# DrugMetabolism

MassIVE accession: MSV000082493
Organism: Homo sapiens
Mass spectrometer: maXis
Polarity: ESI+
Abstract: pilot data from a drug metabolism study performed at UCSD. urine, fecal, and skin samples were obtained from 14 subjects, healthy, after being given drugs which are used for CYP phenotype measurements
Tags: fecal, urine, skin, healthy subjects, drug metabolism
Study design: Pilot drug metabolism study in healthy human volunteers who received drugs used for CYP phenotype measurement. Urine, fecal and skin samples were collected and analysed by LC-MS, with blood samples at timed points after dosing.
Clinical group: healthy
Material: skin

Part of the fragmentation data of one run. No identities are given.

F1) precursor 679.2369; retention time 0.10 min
(216.028,2.92); (233.041,3.05); (337.104,44.36); (338.005,3.19); (338.114,10.63); (339.106,3.19); (340.117,2.79); (363.787,3.98)
(365.138,100.00); (366.136,28.81); (420.860,2.79); (433.044,3.05); (436.999,3.72); (442.858,2.92); (463.001,2.66); (475.119,2.92)
(515.354,3.45); (523.432,2.92); (561.237,2.79); (604.870,4.52); (637.051,2.92); (659.949,3.05)

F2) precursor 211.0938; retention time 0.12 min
(105.029,51.27); (106.032,6.27); (123.109,6.84); (149.057,100.00); (150.060,19.65); (177.051,5.41); (186.964,5.13); (194.924,5.98)

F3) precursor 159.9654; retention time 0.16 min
(82.014,9.97); (108.952,17.53); (116.936,7.56); (121.020,9.62); (123.026,12.03); (125.090,7.90); (128.948,17.19); (130.965,6.19)
(136.017,7.90); (137.040,7.56); (139.025,11.00); (141.083,7.56); (141.956,85.21); (142.094,7.90); (143.001,9.62); (146.960,18.21)
(147.980,9.97); (148.973,21.30); (149.063,11.34); (153.952,9.62); (154.964,10.31); (159.966,100.00)

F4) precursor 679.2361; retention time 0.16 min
(171.055,2.65); (295.001,2.01); (314.877,2.46); (337.105,38.96); (338.110,7.39); (354.062,2.19); (365.092,4.47); (365.136,100.00)
(366.134,15.33); (367.145,7.57); (435.902,2.55); (438.980,2.37); (468.908,2.55); (474.573,2.28); (485.003,2.74); (487.005,2.28)
(522.937,2.74); (564.740,2.65); (587.776,2.92); (594.878,2.65); (619.447,2.10); (621.890,2.92)

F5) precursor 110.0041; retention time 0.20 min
(82.008,92.19); (83.006,3.02); (86.987,83.64); (87.991,11.81); (88.986,2.33); (96.985,9.20); (97.985,6.59); (98.008,7.42)
(100.019,100.00); (101.020,10.85); (104.999,92.19); (105.999,7.28); (106.994,2.75); (110.003,68.80)

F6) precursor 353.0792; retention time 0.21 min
(165.971,4.71); (182.048,7.20); (191.041,12.88); (210.987,5.12); (219.023,12.46); (221.056,5.82); (230.969,7.62); (242.053,5.68)
(247.000,10.39); (248.972,4.71); (260.960,4.85); (263.056,6.79); (264.076,22.30); (272.065,100.00); (276.992,6.37); (280.947,8.17)
(281.069,26.59); (281.106,6.09); (282.072,10.53); (292.051,6.09); (293.031,4.85); (321.051,6.93)

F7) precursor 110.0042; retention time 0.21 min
(82.011,54.44); (83.011,21.90); (86.986,72.17); (87.989,17.75); (93.038,12.43); (98.945,17.16); (100.020,49.71); (101.007,18.35)
(105.000,100.00); (110.003,69.82)

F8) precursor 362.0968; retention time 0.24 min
(85.022,13.12); (127.036,12.70); (145.046,21.02); (163.058,6.37); (183.049,10.60); (185.038,54.83); (191.036,17.03); (192.053,34.33)
(193.051,6.04); (200.042,16.55); (203.050,100.00); (209.043,7.04); (245.048,5.42); (263.062,13.45); (264.062,5.56); (264.073,5.94)
(272.064,28.76); (273.081,44.60); (274.083,8.89); (281.070,30.66); (293.071,6.47); (362.101,6.32)

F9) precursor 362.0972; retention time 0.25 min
(85.022,8.17); (127.034,15.41); (145.046,29.00); (163.056,10.56); (182.029,8.39); (182.079,5.21); (183.049,14.89); (185.038,35.50)
(191.036,10.92); (192.054,36.74); (200.043,18.15); (203.050,100.00); (245.051,4.92); (263.059,13.53); (264.073,11.43); (272.065,36.94)
(273.081,47.58); (274.083,5.86); (275.062,6.37); (281.071,26.61); (293.072,9.62); (294.074,6.73)

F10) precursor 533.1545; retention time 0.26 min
(127.036,9.36); (145.046,12.68); (163.052,6.53); (182.031,6.72); (191.039,13.32); (245.050,5.91); (255.073,4.77); (263.057,5.40)
(264.075,21.11); (272.066,37.94); (273.082,45.41); (274.080,14.14); (281.070,48.24); (337.105,5.28); (353.039,5.03); (353.092,72.80)
(354.107,76.37); (355.101,14.07); (362.097,100.00); (365.078,5.59); (425.111,12.44); (443.122,55.66)

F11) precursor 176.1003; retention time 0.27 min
(84.039,3.17); (98.053,2.90); (100.069,2.90); (112.072,13.33); (113.065,12.93); (115.080,7.39); (116.030,2.51); (116.068,8.97)
(118.047,2.51); (128.020,2.51); (128.977,3.43); (129.102,9.37); (130.081,6.86); (133.096,2.90); (150.998,4.35); (156.032,3.69)
(158.075,3.56); (159.050,5.15); (159.073,100.00); (164.029,4.49); (169.004,3.83); (176.101,27.17)

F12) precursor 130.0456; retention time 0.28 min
(84.037,48.44); (84.078,6.92); (98.034,6.74); (104.031,3.46); (107.015,5.54); (112.082,28.37); (113.019,2.77); (128.017,7.44)
(130.047,100.00)

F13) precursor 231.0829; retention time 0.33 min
(85.018,8.36); (106.032,10.45); (118.999,8.36); (120.062,16.71); (121.053,6.27); (126.054,10.15); (130.046,9.85); (133.023,13.43)
(137.059,6.27); (138.039,8.95); (177.054,8.95); (178.062,6.57); (188.982,6.57); (194.045,7.76); (197.062,6.57); (198.962,9.25)
(201.980,7.46); (207.962,8.95); (213.082,6.87); (215.023,11.05); (229.151,11.64); (231.081,100.00)

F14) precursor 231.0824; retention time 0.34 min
(79.016,4.17); (85.021,6.35); (95.040,4.54); (124.055,4.54); (140.019,3.81); (148.996,5.81); (149.047,6.53); (150.066,3.99)
(154.031,5.44); (160.044,5.08); (164.029,4.72); (168.058,5.44); (186.009,8.17); (192.021,5.26); (198.026,4.90); (204.017,3.99)
(208.042,4.54); (214.095,3.99); (216.042,6.53); (218.057,5.81); (229.155,5.81); (231.082,100.00)

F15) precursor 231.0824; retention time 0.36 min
(95.081,5.37); (127.030,4.47); (130.017,3.58); (131.959,7.83); (132.104,5.82); (144.949,4.47); (149.054,10.29); (155.020,5.37)
(159.077,5.59); (164.024,6.26); (173.971,6.04); (177.015,3.58); (178.997,7.16); (185.084,5.37); (187.026,5.37); (190.065,5.82)
(190.997,5.15); (194.991,6.04); (195.018,6.26); (198.059,9.17); (229.164,8.06); (231.082,100.00)

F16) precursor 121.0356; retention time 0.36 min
(93.039,15.19); (109.044,3.59); (121.034,100.00)

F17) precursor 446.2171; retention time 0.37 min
(86.090,11.12); (87.096,3.38); (114.099,2.22); (132.055,2.32); (132.098,100.00); (132.984,3.09); (133.055,2.61); (133.100,6.38)
(149.058,10.44); (152.021,2.90); (164.003,2.32); (182.078,9.67); (218.043,3.09); (231.035,3.67); (234.088,2.51); (234.971,3.09)
(244.076,3.09); (275.986,2.71); (337.094,2.51); (337.119,2.71); (338.116,5.42); (380.120,3.00)

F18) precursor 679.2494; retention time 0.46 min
(85.024,9.12); (145.051,3.96); (227.110,5.68); (325.095,5.68); (336.130,4.30); (337.104,52.34); (338.112,3.61); (362.987,4.82)
(365.055,5.51); (365.136,100.00); (366.135,22.89); (367.163,5.16); (406.008,5.16); (448.533,4.47); (470.040,3.96); (476.986,4.30)
(478.447,5.51); (501.549,4.82); (503.071,4.82); (520.640,3.79); (541.687,5.16); (600.141,4.65)

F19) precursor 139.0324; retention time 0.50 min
(98.971,5.95); (105.016,5.95); (121.032,4.31); (122.057,3.90); (130.995,3.90); (134.009,3.90); (139.033,100.00)

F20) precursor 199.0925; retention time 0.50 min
(91.040,71.11); (100.014,66.69); (126.050,62.24); (128.942,44.45); (130.046,51.14); (130.997,40.01); (136.069,51.14); (138.058,35.56)
(139.030,51.14); (142.993,51.14); (151.038,66.69); (153.981,48.91); (158.959,51.14); (163.024,71.11); (173.005,100.00); (179.043,62.24)
(180.072,64.47); (181.053,55.55); (182.040,60.01); (187.060,82.25); (189.004,46.68)

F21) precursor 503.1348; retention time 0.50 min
(163.055,9.47); (189.073,12.62); (199.008,7.53); (215.063,7.28); (267.141,6.31); (271.044,9.22); (271.120,6.79); (276.903,6.31)
(283.972,6.56); (305.048,6.07); (323.062,5.83); (325.094,8.25); (326.071,12.13); (329.095,6.56); (341.089,25.98); (342.089,20.39)
(353.031,6.31); (353.089,8.25); (371.035,6.79); (395.093,7.77); (417.158,8.74); (503.138,100.00)

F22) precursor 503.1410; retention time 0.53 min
(177.020,7.83); (178.023,4.19); (179.018,6.19); (195.058,5.28); (253.148,6.19); (259.038,5.47); (263.021,4.37); (272.053,4.74)
(286.955,4.19); (297.050,4.37); (303.970,4.74); (305.094,4.55); (320.025,4.92); (325.081,10.57); (330.987,4.55); (338.104,4.55)
(341.084,22.22); (347.014,4.19); (384.455,5.83); (434.166,7.10); (488.821,4.19); (503.137,100.00)

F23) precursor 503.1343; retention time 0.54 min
(163.058,3.07); (189.079,2.84); (199.092,3.31); (203.047,3.19); (271.020,2.72); (281.000,3.31); (281.048,3.43); (289.069,3.19)
(308.063,3.31); (314.055,3.55); (325.091,4.14); (330.847,3.19); (340.076,4.02); (341.077,15.01); (342.090,2.72); (343.089,3.19)
(357.020,3.07); (386.057,3.78); (399.078,3.90); (406.069,3.43); (472.103,3.55); (503.135,100.00)

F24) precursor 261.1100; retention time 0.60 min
(127.040,8.57); (166.972,5.14); (174.991,10.28); (176.107,6.00); (182.934,6.00); (184.038,5.71); (196.060,6.29); (211.056,5.43)
(214.054,7.71); (217.166,7.71); (225.140,8.00); (228.992,6.85); (232.990,8.57); (245.131,6.57); (247.006,5.14); (248.050,10.00)
(255.139,4.86); (261.108,100.00)

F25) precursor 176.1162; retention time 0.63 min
(94.059,7.43); (97.062,6.29); (105.028,8.86); (111.072,6.85); (115.081,6.00); (116.075,6.85); (127.033,10.00); (129.049,8.00)
(133.001,6.00); (134.995,7.43); (139.075,15.15); (140.075,7.43); (151.025,6.85); (157.084,21.14); (157.996,6.00); (158.084,5.71)
(159.071,11.15); (159.098,6.29); (176.116,100.00)

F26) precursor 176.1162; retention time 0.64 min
(95.020,7.76); (97.059,9.53); (115.070,7.10); (118.943,4.88); (124.021,6.43); (130.996,4.21); (132.955,4.88); (134.021,6.65)
(134.100,6.43); (136.929,7.10); (145.075,5.54); (152.034,6.87); (157.085,11.53); (158.050,6.65); (165.037,4.66); (172.956,4.21)
(176.115,100.00)

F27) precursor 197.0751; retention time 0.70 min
(105.026,3.52); (133.075,3.32); (136.110,3.12); (137.056,7.62); (138.044,6.05); (139.070,4.49); (149.011,4.30); (151.034,4.30)
(151.890,3.52); (154.924,4.10); (165.053,6.84); (167.021,4.30); (172.978,3.32); (173.956,3.52); (176.012,5.08); (179.064,5.08)
(185.051,4.10); (190.956,5.47); (197.078,100.00)

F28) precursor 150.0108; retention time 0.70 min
(105.029,100.00); (105.061,20.01); (106.034,27.40); (107.080,17.78); (135.029,21.48); (150.010,25.19)

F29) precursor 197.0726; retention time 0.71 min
(105.029,80.79); (106.893,36.56); (119.070,40.40); (120.040,42.33); (121.059,40.40); (163.039,48.09); (165.053,46.16); (169.074,50.00)
(172.941,42.33); (174.972,100.00); (174.995,48.09); (177.945,57.72); (179.068,51.93); (180.067,42.33); (185.023,36.56); (190.953,32.70)
(190.984,53.86); (191.022,36.56)

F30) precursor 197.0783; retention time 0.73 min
(118.919,8.57); (124.035,5.71); (130.084,8.57); (136.933,7.71); (155.107,4.86); (163.071,5.43); (163.106,6.85); (168.095,7.71)
(172.948,9.72); (172.987,4.57); (173.025,7.71); (178.036,6.85); (180.064,5.43); (183.101,4.57); (191.025,8.00); (197.076,100.00)

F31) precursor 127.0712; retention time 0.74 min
(81.063,10.46); (83.025,5.45); (83.041,10.91); (99.075,5.00); (109.016,4.77); (112.020,5.68); (127.072,100.00)

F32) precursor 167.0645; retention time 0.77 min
(84.952,13.57); (97.981,4.97); (105.024,7.07); (106.032,6.31); (123.869,5.35); (125.055,4.21); (125.981,5.93); (132.999,4.59)
(133.029,6.12); (134.047,6.12); (141.051,3.63); (143.995,5.93); (152.037,10.90); (156.042,6.69); (167.065,100.00)

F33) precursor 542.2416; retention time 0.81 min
(203.050,2.46); (228.121,14.62); (229.108,2.81); (234.030,3.27); (268.919,4.79); (310.937,2.34); (337.103,100.00); (338.104,13.22)
(361.020,2.92); (365.142,4.09); (366.149,3.39); (371.055,2.22); (390.032,2.46); (402.836,3.63); (422.049,4.33); (427.078,2.34)
(447.003,2.69); (452.027,4.21); (453.371,3.27); (457.081,3.16); (460.909,2.22); (468.966,2.34)

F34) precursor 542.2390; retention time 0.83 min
(209.079,2.05); (228.118,14.81); (233.078,4.99); (259.974,2.35); (266.092,2.71); (327.006,2.35); (337.105,100.00); (338.107,20.61)
(339.089,3.01); (340.109,2.79); (365.128,2.93); (398.033,2.49); (482.527,2.13)

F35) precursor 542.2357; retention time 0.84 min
(134.999,2.40); (157.080,2.31); (220.992,3.14); (228.122,10.41); (229.105,3.39); (274.947,2.64); (323.717,2.48); (335.167,2.15)
(337.104,100.00); (338.109,20.00); (339.105,5.21); (347.009,2.64); (386.069,3.97); (432.109,2.89); (445.293,2.23); (479.052,2.15)
(498.482,2.89); (504.025,2.31)

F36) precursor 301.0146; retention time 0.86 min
(121.028,5.73); (127.079,4.22); (135.045,3.62); (162.008,4.07); (163.039,6.18); (164.037,3.62); (165.081,5.28); (167.105,3.47)
(185.078,6.49); (186.086,16.75); (187.027,4.37); (204.033,12.22); (207.066,4.98); (221.056,100.00); (222.059,14.64); (223.055,23.07)
(228.037,4.22); (230.022,6.49); (237.051,3.62); (248.071,4.07); (263.096,3.92); (299.180,3.47)

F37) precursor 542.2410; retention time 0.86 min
(170.066,2.18); (213.068,2.58); (225.104,3.07); (228.121,18.40); (229.128,2.58); (287.044,2.42); (337.103,100.00); (337.187,2.02)
(338.107,21.55); (339.118,4.44); (339.254,2.10); (340.111,3.15); (365.131,2.18); (401.136,2.10); (402.047,2.58); (424.905,2.42)
(437.070,2.10); (458.958,2.42); (466.750,2.10); (469.023,2.50)

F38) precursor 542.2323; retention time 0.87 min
(225.096,2.38); (228.120,22.39); (229.118,3.82); (233.080,2.95); (305.068,2.01); (337.103,100.00); (338.107,29.47); (339.113,7.28)
(342.127,2.26); (451.038,2.57); (528.599,2.44)

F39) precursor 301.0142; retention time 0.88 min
(133.059,4.19); (145.055,3.35); (157.076,16.08); (158.081,5.53); (163.147,4.02); (173.025,5.53); (185.030,3.35); (185.080,11.72)
(186.089,23.45); (187.093,11.05); (189.121,3.52); (203.981,3.35); (204.029,9.38); (220.039,4.35); (221.058,100.00); (222.053,11.39)
(223.057,24.12); (250.912,5.03); (257.060,3.69); (270.884,3.85); (290.909,3.35); (301.016,12.56)

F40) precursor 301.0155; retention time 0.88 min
(85.021,4.40); (91.033,3.25); (129.048,3.46); (157.079,2.83); (169.065,3.35); (185.079,11.95); (186.088,5.03); (203.043,2.93)
(204.046,3.14); (206.030,3.35); (221.011,4.82); (221.056,100.00); (222.055,12.79); (223.053,22.22); (224.964,2.93); (229.092,3.88)
(239.089,2.93); (247.089,3.14); (263.159,3.25); (288.952,3.56); (299.113,2.93); (301.014,10.06)

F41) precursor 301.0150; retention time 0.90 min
(91.035,4.20); (156.083,6.66); (157.081,9.84); (169.017,5.50); (175.032,3.91); (175.073,4.05); (185.074,5.64); (186.043,3.76)
(186.087,24.89); (197.037,3.91); (204.029,6.66); (205.086,6.95); (210.994,3.91); (221.057,100.00); (223.056,22.29); (223.996,4.34)
(228.099,4.49); (249.080,4.05); (267.049,5.07); (277.066,5.79); (281.027,4.34); (301.013,36.47)

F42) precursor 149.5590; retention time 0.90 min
(105.028,100.00); (108.051,19.12); (132.006,21.32)

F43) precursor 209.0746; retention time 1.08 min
(105.035,26.35); (128.084,44.54); (139.035,30.00); (147.115,23.63); (149.058,100.00); (164.018,24.54); (167.033,30.90); (168.921,15.45)
(175.094,26.35); (188.046,16.36); (191.112,24.54); (197.006,26.35); (207.067,20.90)

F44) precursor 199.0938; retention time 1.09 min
(99.040,7.22); (107.081,6.95); (112.956,6.11); (117.931,6.11); (128.072,8.33); (128.941,8.89); (133.049,8.89); (139.070,12.22)
(149.045,6.11); (151.970,6.39); (155.117,7.78); (163.038,6.67); (167.079,6.95); (174.968,12.78); (175.028,9.17); (178.995,8.61)
(179.049,9.17); (180.050,6.95); (181.090,11.94); (182.009,7.50); (192.071,10.00); (199.091,100.00)

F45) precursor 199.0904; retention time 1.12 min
(92.050,6.57); (93.059,7.43); (115.027,5.71); (121.060,5.14); (123.041,6.57); (129.053,5.14); (139.089,8.00); (143.003,6.57)
(149.018,6.00); (152.069,6.57); (153.979,8.29); (156.960,9.72); (158.961,12.85); (159.957,5.71); (174.969,7.71); (175.029,10.86)
(181.046,5.71); (193.016,4.57); (193.981,7.71); (197.061,7.71); (199.092,100.00)

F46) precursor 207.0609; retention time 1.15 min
(103.054,6.62); (105.029,15.89); (161.091,9.27); (161.125,5.30); (162.092,8.61); (172.036,8.94); (178.055,7.29); (189.010,6.62)
(189.096,5.96); (205.082,6.29); (207.060,100.00)

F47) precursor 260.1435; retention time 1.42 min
(125.090,34.74); (132.097,23.16); (135.068,24.21); (136.917,18.95); (143.013,26.32); (143.101,100.00); (152.054,32.64); (155.035,33.69)
(171.082,66.31); (175.922,30.52); (180.090,84.23); (181.042,21.06); (183.043,34.74); (201.094,24.21); (216.016,22.11); (217.081,20.00)
(228.106,25.27); (232.027,36.84); (237.005,25.27); (243.026,21.06); (244.123,30.52); (249.056,20.00)

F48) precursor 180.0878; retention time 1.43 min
(84.955,6.72); (126.094,4.14); (129.979,5.17); (135.091,7.75); (136.072,9.05); (143.103,6.20); (144.060,11.11); (151.063,6.20)
(155.041,5.43); (155.069,6.46); (155.980,6.72); (156.003,8.78); (161.057,4.65); (162.058,9.05); (162.078,8.27); (168.078,5.94)
(171.081,100.00); (180.088,67.97)

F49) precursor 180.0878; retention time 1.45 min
(83.079,3.05); (95.080,3.48); (113.046,3.63); (125.094,8.27); (141.953,3.05); (143.105,4.93); (144.060,4.79); (144.110,2.76)
(147.043,3.48); (151.068,4.64); (153.065,3.78); (159.966,2.76); (161.089,2.90); (162.075,3.48); (164.979,4.06); (168.088,4.64)
(170.073,3.78); (171.083,100.00); (173.082,5.80); (180.089,52.98)

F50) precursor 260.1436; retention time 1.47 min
(84.039,5.40); (96.048,4.21); (125.095,7.93); (126.096,4.39); (126.950,4.05); (130.043,4.89); (132.100,8.43); (143.102,33.06)
(156.989,3.88); (158.970,9.28); (171.083,64.60); (174.992,4.89); (180.049,4.55); (180.089,100.00); (181.009,5.23); (181.052,4.55)
(190.071,4.89); (203.012,5.06); (215.153,4.05); (217.075,7.42); (243.034,13.83); (250.079,4.05)

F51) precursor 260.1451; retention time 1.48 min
(85.059,4.27); (118.042,4.08); (118.993,5.01); (125.093,17.63); (132.092,3.90); (135.079,4.45); (141.018,4.82); (143.102,48.80)
(162.083,12.06); (164.920,6.68); (171.084,47.49); (171.818,5.01); (173.079,3.71); (178.091,5.57); (180.087,100.00); (199.068,11.13)
(203.060,3.90); (217.073,9.83); (231.086,6.87); (237.006,3.71); (240.119,4.64); (243.031,9.09)

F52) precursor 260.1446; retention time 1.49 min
(97.091,2.80); (125.043,3.44); (125.091,7.64); (127.004,3.69); (135.052,3.69); (143.103,14.88); (144.061,4.45); (156.060,4.96)
(162.082,6.36); (163.039,3.69); (171.084,44.53); (171.118,3.31); (172.096,3.82); (180.088,100.00); (181.052,3.18); (181.096,6.62)
(182.971,3.31); (198.113,2.80); (200.050,3.05); (213.069,6.49); (217.075,6.11); (257.049,3.82)

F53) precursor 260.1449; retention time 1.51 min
(85.059,2.74); (86.092,3.14); (100.107,2.82); (125.092,8.12); (128.951,2.17); (130.046,2.09); (143.104,29.05); (144.098,2.09)
(150.060,2.82); (162.079,2.25); (171.084,20.43); (172.087,2.98); (179.110,2.25); (180.088,100.00); (180.890,2.25); (182.068,2.57)
(196.125,2.49); (201.067,2.17); (214.991,2.57); (217.077,6.52); (232.001,2.17); (243.033,3.06)

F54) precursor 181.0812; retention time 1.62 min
(95.041,2.16); (113.956,3.15); (116.934,2.25); (123.034,1.53); (129.971,1.80); (141.004,1.89); (141.955,3.87); (153.093,2.34)
(159.968,10.97); (162.006,1.80); (164.972,1.89); (165.074,1.80); (171.083,2.70); (175.109,3.60); (181.080,100.00)

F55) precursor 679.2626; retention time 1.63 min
(143.031,2.60); (176.994,3.21); (299.003,3.52); (329.085,2.91); (337.105,42.97); (338.102,5.66); (339.114,2.75); (343.039,3.67)
(359.085,3.98); (365.137,100.00); (366.136,21.86); (383.106,3.36); (384.129,4.28); (408.922,2.60); (409.126,2.75); (484.536,3.06)
(547.034,2.75); (584.068,2.75)

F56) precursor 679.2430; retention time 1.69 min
(199.073,4.14); (205.025,4.14); (327.120,5.22); (336.913,4.14); (337.103,81.45); (337.984,4.68); (338.112,11.53); (365.137,100.00)
(366.133,31.18); (367.146,7.93); (427.068,3.78); (455.072,3.78); (459.072,4.50); (477.209,3.78); (481.028,4.50); (499.006,5.22)
(503.493,5.94); (508.105,4.68); (521.105,5.22); (523.037,6.12); (599.939,4.32); (605.198,8.11)

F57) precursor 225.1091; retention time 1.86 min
(85.021,8.02); (123.117,5.35); (147.047,7.49); (154.053,8.56); (157.118,7.49); (160.983,7.49); (161.004,8.29); (169.067,8.29)
(188.991,8.29); (191.143,4.54); (202.013,5.88); (203.050,10.69); (203.774,8.29); (209.115,5.62); (225.105,100.00)

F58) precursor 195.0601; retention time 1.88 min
(99.076,3.78); (124.025,9.78); (133.084,4.22); (135.042,4.22); (149.923,7.11); (152.963,4.00); (163.030,4.89); (172.087,5.78)
(195.061,100.00)

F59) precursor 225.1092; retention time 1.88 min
(115.034,5.87); (124.085,4.59); (127.107,4.08); (132.006,5.87); (137.051,6.88); (150.027,4.08); (151.037,5.36); (154.932,6.88)
(165.091,5.61); (167.038,6.12); (169.102,6.38); (172.934,5.61); (179.087,8.16); (189.119,5.36); (198.015,8.67); (206.047,4.59)
(208.089,6.63); (223.092,4.59); (225.106,100.00)

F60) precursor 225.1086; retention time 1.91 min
(95.044,6.05); (105.070,3.72); (127.106,4.65); (139.053,4.65); (170.922,7.44); (172.022,11.16); (173.129,5.58); (185.982,4.42)
(194.974,6.05); (203.023,4.65); (203.065,7.44); (205.024,6.28); (207.063,5.35); (207.101,6.28); (207.136,4.65); (208.138,7.44)
(225.109,100.00)
